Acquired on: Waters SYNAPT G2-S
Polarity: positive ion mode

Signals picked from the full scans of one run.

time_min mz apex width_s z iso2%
13.83 338.342 4.0e5 55 1 3
13.83 643.527 1.6e5 18 1 17
13.83 603.533 1.4e5 18 1 -
13.83 659.495 7.5e4 15 1 18
13.83 321.315 2.4e4 180 1 -
13.83 455.313 2.2e4 52 1 -
13.83 703.546 1.8e4 73 1 21
13.83 425.326 1.8e4 107 1 -
13.83 698.591 1.7e4 67 1 -
13.83 469.329 1.5e4 55 1 -
13.88 282.279 4.1e4 186 1 -
13.88 815.697 3.1e4 9 - -
13.88 588.535 2.4e4 26 - -
13.88 566.555 2.3e4 67 1 -
13.88 693.563 2.0e4 70 1 -
13.93 684.570 5.1e4 14 1 -
13.93 642.579 3.2e4 20 - -
13.93 602.585 3.0e4 12 - -
13.93 605.512 1.3e4 70 1 -
13.98 640.587 1.8e4 43 1 -
13.98 309.278 1.3e4 116 - -
14.06 666.603 2.6e4 46 1 -
14.06 495.265 1.7e4 63 1 -
14.06 733.534 1.6e4 87 1 -
14.06 717.562 1.4e4 76 1 -
14.11 522.596 1.0e5 46 1 7
14.11 593.598 5.8e4 14 1 -
14.11 615.579 2.6e4 14 - -
14.11 692.618 1.6e4 49 1 -
14.11 731.577 1.5e4 61 1 -
14.21 647.458 2.6e5 9 1 -
14.21 832.241 1.3e5 15 1 64
14.21 750.406 4.0e4 9 - -
14.21 668.616 3.0e4 55 1 23
14.21 283.263 2.3e4 133 1 -
14.26 694.633 2.8e4 58 1 -
14.26 685.434 1.8e4 66 - -
14.26 745.593 1.6e4 52 1 -
14.26 311.294 1.5e4 177 - -
14.31 550.628 1.0e6 53 1 5
